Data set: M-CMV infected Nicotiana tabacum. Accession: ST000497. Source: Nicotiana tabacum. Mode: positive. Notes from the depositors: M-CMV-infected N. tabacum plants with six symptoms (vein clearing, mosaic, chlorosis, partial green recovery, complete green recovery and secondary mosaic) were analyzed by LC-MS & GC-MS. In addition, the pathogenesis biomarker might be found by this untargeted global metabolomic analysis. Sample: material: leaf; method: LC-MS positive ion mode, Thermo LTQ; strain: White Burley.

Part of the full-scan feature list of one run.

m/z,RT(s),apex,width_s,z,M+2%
251.2,303,2.9e4,2,-,-
314.3,303,2.0e4,5,-,-
653.8,303,1.7e4,8,-,-
851.1,303,1.3e4,1,-,-
315.5,303,1.3e4,4,-,-
344.2,303,6.0e4,2,-,-
349.4,303,3.9e4,4,-,-
335.3,303,2.9e4,2,1,-
478.4,303,2.3e4,2,-,-
676.4,303,2.1e4,3,-,-
551.5,303,1.8e4,5,-,-
255.2,303,1.8e4,7,-,-
483.4,303,1.8e4,3,-,-
325.3,303,1.5e4,7,-,-
421.5,303,1.5e4,2,-,-
711.4,303,1.3e4,5,1,-
545.4,303,1.2e4,5,-,-
653.1,303,1.2e4,8,-,-
285.4,304,3.8e4,2,-,-
418.5,304,3.0e4,3,1,18
431.4,304,2.8e4,1,-,-
179.2,304,2.1e4,8,-,-
812.5,304,2.0e4,8,-,-
211.2,304,2.0e4,17,-,-
506.7,304,1.9e4,5,-,-
513.3,304,1.9e4,4,-,-
218.1,304,1.9e4,16,-,-
639.4,304,1.8e4,2,-,-
464.2,304,1.4e4,5,-,-
600.5,304,1.4e4,5,1,-
432.2,304,4.5e4,2,-,-
298.5,304,2.7e4,2,-,-
458.2,304,2.7e4,1,-,-
643.4,304,2.5e4,3,-,-
659.5,304,2.3e4,4,1,-
480.5,304,2.2e4,3,1,-
293.4,304,2.0e4,3,-,-
466.3,304,1.7e4,3,-,-
860.7,304,1.3e4,7,-,-
300.5,304,2.6e4,3,-,-
457.4,304,2.5e4,2,-,-
400.5,304,2.4e4,2,-,-
603.6,304,1.9e4,3,1,-
444.4,304,1.5e4,4,-,-
282.2,304,1.3e4,4,-,-
793.5,304,1.3e4,4,-,-
275.1,305,6.3e4,3,1,23
317.3,305,4.5e4,2,-,-
598.3,305,2.8e4,2,1,-
219.2,305,2.1e4,6,-,-
372.3,305,1.7e4,5,-,-
312.2,305,7.1e4,4,-,-
250.1,305,2.2e4,3,-,-
840.5,305,2.0e4,3,-,-
504.2,305,1.5e4,4,-,-
278.4,306,3.2e4,4,-,-
92.1,306,1.6e4,6,-,-
381.3,306,6.4e4,2,1,17
359.4,306,5.1e4,3,-,-
931.7,306,2.2e4,4,-,-
710.2,306,1.6e4,3,-,-
509.5,306,1.4e4,11,-,-
715.5,307,3.8e4,2,1,27
450.2,307,2.3e4,2,-,-
455.5,307,2.1e4,2,-,-
609.5,307,1.9e4,4,-,-
766.3,307,1.2e4,5,-,-
358.6,307,7.0e4,1,-,-
254.2,307,2.8e4,3,-,-
946.6,307,2.1e4,2,-,-
848.6,307,1.8e4,2,-,-
608.5,307,1.7e4,1,-,-
441.4,307,4.3e4,2,-,-
315.1,307,3.9e4,3,-,-
122.9,307,3.4e4,4,-,-
312.5,307,3.1e4,2,-,-
402.6,307,2.4e4,4,-,-
650.1,307,2.3e4,3,-,-
614.9,307,2.3e4,3,-,-
390.8,307,2.1e4,3,-,-
658.6,307,2.1e4,4,-,-
442.4,307,2.1e4,2,-,-
855.6,307,1.9e4,2,-,-
644.4,307,1.5e4,3,-,-
440.6,308,4.5e4,2,-,-
502.3,308,3.8e4,2,1,-
453.4,308,2.5e4,2,-,-
474.2,308,2.4e4,2,-,-
488.4,308,2.3e4,3,-,-
415.4,308,2.2e4,3,-,-
460.3,308,2.1e4,2,-,-
759.9,308,1.2e4,2,-,-
253.3,308,4.0e4,2,-,-
231.2,308,2.5e4,5,-,-
758.3,308,2.2e4,2,-,-
844.9,308,1.3e4,7,-,-
339.3,309,5.3e4,3,-,-
233.4,309,4.6e4,2,-,-
235.1,309,3.8e4,3,-,-
657.5,309,3.2e4,5,-,-
372.5,309,2.9e4,3,-,-
668.2,309,2.8e4,3,-,-
617.4,309,2.3e4,3,-,-
790.2,309,2.1e4,8,-,-
793.9,309,2.1e4,2,-,-
766.0,309,2.0e4,5,-,-
903.3,309,2.0e4,8,-,-
149.0,309,1.9e4,5,-,-
616.1,309,1.6e4,13,-,-
882.2,309,1.6e4,5,-,-
475.5,309,1.6e4,2,1,-
247.3,309,1.6e4,5,-,-
964.6,309,1.4e4,3,-,-
795.6,309,1.4e4,5,-,-
554.4,309,1.4e4,1,-,-
816.9,309,1.4e4,2,1,-
538.4,309,1.4e4,3,-,-
530.6,309,1.4e4,3,-,-
663.3,309,1.2e4,3,-,-
464.2,309,4.5e4,2,-,-
416.3,309,1.9e4,2,-,-
417.4,309,1.5e4,5,-,-
612.3,310,2.8e4,3,1,-
257.2,310,1.7e4,5,-,-
172.2,310,1.7e4,3,-,-
256.3,310,1.5e4,4,-,-
340.3,310,3.6e4,3,-,-
443.0,310,3.1e4,3,-,-
701.6,310,2.5e4,3,-,-
553.6,310,1.8e4,2,-,-
714.2,310,1.7e4,1,-,-
323.3,310,1.3e4,3,-,-
901.7,310,2.2e4,2,-,-
325.0,310,1.7e4,3,-,-
404.2,311,4.7e4,3,1,-
409.4,311,4.5e4,2,-,-
238.2,311,4.3e4,2,-,-
278.5,311,3.2e4,3,-,-
387.4,311,1.8e4,3,-,-
284.2,311,1.7e4,3,-,-
983.0,311,1.6e4,7,-,-
429.1,311,1.4e4,8,-,-
179.2,311,1.4e4,4,-,-
731.4,311,1.2e4,4,-,-
469.5,312,6.5e4,2,-,-
229.2,312,2.9e4,3,-,-
902.1,312,2.4e4,9,-,-
326.0,312,6.3e4,1,-,-
310.3,312,6.0e4,2,-,-
407.4,312,4.7e4,4,1,-
243.3,312,3.8e4,3,-,-
489.4,312,2.1e4,3,-,-
765.7,312,2.0e4,3,1,-
265.3,313,2.7e4,2,-,-
260.2,313,2.7e4,3,-,-
484.3,313,2.4e4,3,-,-
368.5,313,2.3e4,4,-,-
854.0,313,2.2e4,6,-,-
903.5,313,2.1e4,5,-,-
191.2,313,1.8e4,6,-,-
266.2,313,1.5e4,3,-,-
259.4,313,1.3e4,13,-,-
394.6,313,1.2e4,6,-,-
953.9,313,1.2e4,3,-,-
289.3,313,3.8e4,4,-,-
271.3,313,3.7e4,6,-,-
401.4,313,1.7e4,4,-,-
320.5,313,1.4e4,5,-,-
727.1,313,4.7e4,2,1,-
344.2,313,4.6e4,3,-,-
478.3,313,3.1e4,2,-,-
349.4,313,1.9e4,3,-,-
979.7,313,1.5e4,3,-,-
805.7,313,1.3e4,5,-,-
863.0,313,1.2e4,10,-,-
904.2,314,4.8e4,7,-,-
375.4,314,4.5e4,4,-,-
379.4,314,2.5e4,4,-,-
374.2,314,2.3e4,4,-,-
267.3,314,1.8e4,2,-,-
859.6,314,1.7e4,7,-,-
794.9,314,1.5e4,3,-,-
373.4,314,1.5e4,3,-,-
402.1,314,1.5e4,6,-,-
411.3,314,1.3e4,10,-,-
851.2,314,1.2e4,3,-,-
397.3,314,5.4e4,1,1,-
376.3,314,5.4e4,3,-,-
321.4,314,3.0e4,3,-,-
262.2,314,2.7e4,2,-,-
369.4,314,2.1e4,2,-,-
406.3,314,1.9e4,3,-,-
965.5,314,1.8e4,4,-,-
261.3,314,1.5e4,8,-,-
577.8,314,1.4e4,4,-,-
624.6,314,1.4e4,11,-,-
486.4,314,1.4e4,7,-,-
420.4,314,1.4e4,7,-,-
792.6,314,1.3e4,4,-,-
975.2,314,1.3e4,4,-,-
541.6,314,1.2e4,2,-,-
340.6,315,6.7e4,2,-,-
991.7,315,6.3e4,1,1,-
667.4,315,4.9e4,1,-,-
343.3,315,4.1e4,7,-,-
681.2,315,4.0e4,2,-,-
644.5,315,3.6e4,3,-,-
902.4,315,2.9e4,2,-,-
383.4,315,2.8e4,7,-,-
342.3,315,2.1e4,7,-,-
363.4,315,2.0e4,2,-,-
686.4,315,1.9e4,3,-,-
878.6,315,1.7e4,5,-,-
414.4,315,1.6e4,2,-,-
680.4,315,1.5e4,4,-,-
995.6,315,1.4e4,7,-,-
731.7,315,1.3e4,3,-,-
624.0,315,3.0e4,2,-,-
622.6,315,1.7e4,3,-,-
381.1,315,1.6e4,2,-,-
621.4,315,1.5e4,6,-,-
485.4,315,1.4e4,10,-,-
364.3,315,1.3e4,8,-,-
906.5,315,4.0e4,4,-,-
293.3,315,3.7e4,3,-,-
299.3,315,3.3e4,2,1,-
315.3,315,3.2e4,2,-,-
277.3,315,2.6e4,2,-,-
880.1,316,6.5e4,5,-,-
607.6,316,6.4e4,3,1,-
478.3,316,4.6e4,1,-,-
278.5,316,3.5e4,3,-,-
729.5,316,2.5e4,2,-,-
699.6,316,2.2e4,4,-,-
276.0,316,1.9e4,5,-,-
484.6,316,1.6e4,5,-,-
629.6,316,1.4e4,7,1,-
724.4,316,1.2e4,7,-,-
308.3,316,1.2e4,4,-,-
666.4,316,4.5e4,2,-,-
306.2,316,3.2e4,2,-,-
905.4,316,3.1e4,6,-,-
483.5,316,3.1e4,2,-,-
855.2,316,2.0e4,3,-,-
851.8,316,1.8e4,3,-,-
426.4,316,1.3e4,2,-,-
696.1,317,6.8e4,4,-,-
385.3,317,1.9e4,4,-,-
353.4,317,1.4e4,9,-,-
196.1,317,1.3e4,5,-,-
700.2,317,3.4e4,3,-,-
695.7,317,3.4e4,2,-,-
750.1,317,1.3e4,2,-,-
359.3,318,7.1e4,4,-,-
679.7,318,5.4e4,2,1,-
384.2,318,4.2e4,4,-,-
389.4,318,2.8e4,3,-,-
642.9,318,2.8e4,3,1,-
354.4,318,4.1e4,6,-,-
705.9,318,2.7e4,2,-,-
494.9,318,1.8e4,2,-,-
709.0,318,1.7e4,3,-,-
793.7,318,1.5e4,4,-,-
641.8,318,1.4e4,6,-,-
748.7,318,1.2e4,3,-,-
526.7,318,5.7e4,2,-,-
527.7,318,4.0e4,2,-,-
372.2,318,2.0e4,2,-,-
783.0,318,1.3e4,5,-,-
782.0,318,1.2e4,3,-,-
961.7,318,1.2e4,4,-,-
327.2,319,3.9e4,2,-,-
743.5,319,2.7e4,3,1,-
766.2,319,2.4e4,7,-,-
284.2,319,1.7e4,4,-,-
373.4,319,1.5e4,5,-,-
640.4,319,1.5e4,4,-,-
623.5,319,1.4e4,4,-,-
868.1,319,1.3e4,6,-,-
964.3,319,1.3e4,3,-,-
615.3,319,4.6e4,2,-,-
441.0,319,3.6e4,3,-,-
904.6,319,3.1e4,7,-,-
594.0,319,2.9e4,2,-,-
613.1,319,2.5e4,3,-,-
570.3,319,2.4e4,3,-,-
313.2,319,2.0e4,2,-,-
637.3,319,1.9e4,3,-,-
857.7,319,1.3e4,13,-,-
953.1,319,1.3e4,4,-,-
390.2,319,1.2e4,4,-,-
293.3,320,4.8e4,3,-,-
571.1,320,3.5e4,2,-,-
639.0,320,2.8e4,6,1,-
615.9,320,2.7e4,3,1,-
614.8,320,2.6e4,3,-,-
612.7,320,2.4e4,2,-,-
379.4,320,2.2e4,2,-,-
275.4,320,1.9e4,7,-,-
685.6,320,1.8e4,4,-,-
277.6,320,1.8e4,3,-,-
982.0,320,1.7e4,2,-,-
613.8,320,1.6e4,3,-,-
834.8,320,1.2e4,7,-,-
523.9,320,2.3e4,2,-,-
378.2,320,2.1e4,3,-,-
859.7,320,2.0e4,5,1,-
352.2,320,2.0e4,5,-,-
717.2,320,1.8e4,2,1,-
723.0,320,1.6e4,5,-,-
412.5,320,1.2e4,6,-,-
306.2,321,6.6e4,2,-,-
601.1,321,1.4e4,6,-,-
375.8,321,1.4e4,4,-,-
972.6,321,1.4e4,3,-,-
369.1,321,1.3e4,9,-,-
347.5,321,2.6e4,2,-,-
905.1,321,2.6e4,6,-,-
192.3,321,1.6e4,6,-,-
459.4,321,1.4e4,3,-,-
918.5,321,1.2e4,5,-,-
421.4,321,5.4e4,2,-,-
413.6,321,1.7e4,2,-,-
276.3,321,1.6e4,8,-,-
977.9,321,1.6e4,3,1,-
976.6,321,1.3e4,10,-,-
796.4,322,2.5e4,3,-,-
878.0,322,2.1e4,3,-,-
686.5,322,1.3e4,7,-,-
923.9,322,1.2e4,3,-,-
550.9,322,4.4e4,3,1,-
445.5,322,3.2e4,4,-,-
793.8,322,2.8e4,3,-,-
745.8,322,1.9e4,5,1,-
392.3,322,1.6e4,5,-,-
765.3,322,1.6e4,5,-,-
930.2,322,1.6e4,4,-,-
477.3,322,1.2e4,5,-,-
322.3,323,4.2e4,4,-,-
403.5,323,3.4e4,4,-,-
901.7,323,3.2e4,6,-,-
422.7,323,3.0e4,6,-,-
320.3,323,2.2e4,4,-,-
858.5,323,1.6e4,5,-,-
857.5,323,1.5e4,3,-,-
259.3,323,1.4e4,4,-,-
462.0,323,1.3e4,6,-,-
610.1,323,1.3e4,7,1,-
795.4,323,5.3e4,3,-,-
387.3,323,3.0e4,2,-,-
965.9,323,2.9e4,5,1,-
264.2,323,2.5e4,2,-,-
308.3,323,2.5e4,2,-,-
862.0,323,1.7e4,5,-,-
233.3,323,1.6e4,6,-,-
926.0,323,1.4e4,4,-,-
997.8,323,1.2e4,7,-,-
631.5,323,1.2e4,4,-,-
439.3,323,1.2e4,6,-,-
386.0,323,6.5e4,2,-,-
767.3,323,4.1e4,2,1,-
395.4,323,3.7e4,6,1,-
835.1,323,2.7e4,2,-,-
714.2,323,2.0e4,5,-,-
933.8,323,1.9e4,2,-,-
790.3,323,1.6e4,7,1,-
899.7,323,1.4e4,5,-,-
894.7,323,1.2e4,3,-,-
885.1,324,2.5e4,2,-,-
385.4,324,1.7e4,4,-,-
999.5,324,1.2e4,11,-,-
715.0,324,6.2e4,2,1,-
904.0,324,5.3e4,6,-,-
583.0,324,4.0e4,4,1,-
878.8,324,2.5e4,6,-,-
274.3,324,2.4e4,5,-,-
854.3,324,2.0e4,2,-,-
421.1,324,2.0e4,2,-,-
960.4,324,1.9e4,3,-,-
337.8,324,1.6e4,4,-,-
902.0,325,3.9e4,3,1,-
425.5,325,3.6e4,2,-,-
206.2,325,3.4e4,2,-,-
633.5,325,3.3e4,2,-,-
852.0,325,2.4e4,4,-,-
716.4,325,2.4e4,4,1,-
975.6,325,2.1e4,11,-,-
766.7,325,1.9e4,5,-,-
179.3,325,1.8e4,2,-,-
912.8,325,1.6e4,11,-,-
541.5,325,1.6e4,2,-,-
215.3,325,1.5e4,4,-,-
857.9,325,1.5e4,5,-,-
630.2,325,1.2e4,3,-,-
397.1,325,6.0e4,3,-,-
601.4,325,4.5e4,2,-,-
576.6,325,3.8e4,2,-,-
929.8,325,2.1e4,3,-,-
632.4,325,2.1e4,6,-,-
578.4,325,1.8e4,3,-,-
